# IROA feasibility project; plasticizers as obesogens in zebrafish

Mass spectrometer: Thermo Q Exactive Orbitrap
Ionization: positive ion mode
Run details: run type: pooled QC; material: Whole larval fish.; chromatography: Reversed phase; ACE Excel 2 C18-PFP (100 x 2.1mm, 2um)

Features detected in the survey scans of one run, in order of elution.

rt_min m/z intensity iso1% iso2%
1.87 293.999 4.9e4 - -
1.87 92.991 3.6e4 - -
1.87 242.982 2.0e5 - -
1.87 147.509 1.2e5 - -
1.87 146.515 1.1e5 - -
1.87 155.520 1.0e5 - -
1.87 134.024 6.8e4 - -
1.87 176.014 4.7e4 - -
1.87 235.002 4.6e4 - -
1.87 291.952 1.5e5 33 -
1.87 156.514 1.3e5 - -
1.87 169.036 7.5e4 - -
1.87 125.018 7.3e4 - -
1.87 326.994 7.2e4 - -
1.87 133.513 6.7e4 - -
1.87 334.980 5.8e4 - -
1.87 392.287 3.8e4 - -
1.87 132.017 3.8e4 - -
1.87 121.051 3.6e4 - -
1.87 285.984 3.4e4 - -
1.88 248.992 1.8e5 - -
1.88 143.010 1.2e5 - -
1.88 214.928 8.0e4 - -
1.88 219.966 7.3e4 - -
1.88 146.980 4.0e4 - -
1.88 103.039 3.7e4 - -
1.88 182.992 3.3e4 - -
1.88 205.002 3.2e4 - -
1.88 230.980 9.8e4 - -
1.88 123.044 6.9e4 - -
1.88 97.991 4.6e4 - -
1.88 134.045 5.8e4 - -
1.88 108.536 4.7e4 - -
1.88 238.967 4.2e4 - -
1.89 132.004 6.6e4 - -
1.89 283.005 3.7e4 - -
1.89 139.042 1.9e5 - -
1.90 173.988 7.5e4 - -
1.90 102.055 4.6e4 - -
1.90 187.489 3.5e4 - -
1.90 320.975 3.3e4 - -
1.91 121.072 1.2e5 - -
1.91 120.077 4.4e4 - -
1.91 189.123 8.1e4 - -
1.91 91.524 4.3e4 - -
1.93 102.535 3.3e4 - -
1.93 151.035 1.2e5 - -
1.93 211.002 3.3e4 - -
1.94 162.998 2.3e5 - -
1.95 139.050 5.0e4 - -
1.95 100.529 3.5e4 - -
1.95 88.525 9.2e4 - -
1.95 97.029 7.0e4 - -
1.95 140.961 3.4e4 - -
1.96 98.512 4.2e4 - -
1.97 158.003 1.6e5 - -
1.97 138.986 9.0e4 - -
1.97 186.956 8.6e4 - -
1.97 119.001 5.4e4 - -
1.97 145.954 3.5e4 - -
1.97 88.076 1.2e5 - -
1.97 82.026 9.8e4 - -
1.97 156.966 3.6e4 - -
1.98 177.957 5.0e4 - -
1.98 172.977 4.9e4 - -
1.99 126.972 3.2e4 - -
1.99 122.019 2.1e5 - -
1.99 223.987 4.7e4 - -
2.00 184.985 2.0e5 - -
2.00 193.989 5.9e4 - -
2.00 167.012 2.7e5 - -
2.00 186.980 8.4e4 - -
2.01 82.537 8.7e4 - -
2.01 100.029 7.7e4 - -
2.01 161.969 7.6e4 - -
2.01 163.965 3.2e4 - -
2.02 157.973 8.0e4 - -
2.03 93.037 6.5e4 - -
2.03 113.964 1.6e5 - -
2.03 75.026 6.3e4 - -
2.04 100.033 2.7e5 - -
2.04 139.964 1.1e5 - -
2.04 172.956 4.1e4 - -
2.04 164.994 4.1e4 - -
2.04 102.518 4.0e4 - -
2.05 146.029 4.7e4 - -
2.05 148.039 4.4e4 - -
2.06 162.007 1.0e5 - -
2.06 101.528 1.1e5 - -
2.06 200.972 4.9e4 - -
2.07 130.017 5.4e4 - -
2.07 106.539 3.3e4 - -
2.08 150.014 1.3e5 - -
2.08 126.990 7.1e4 - -
2.08 90.020 6.1e4 - -
2.08 125.003 4.0e4 - -
2.08 114.971 3.4e4 - -
2.09 120.981 8.9e4 - -
2.09 131.974 3.6e4 - -
2.10 199.987 4.3e4 - -
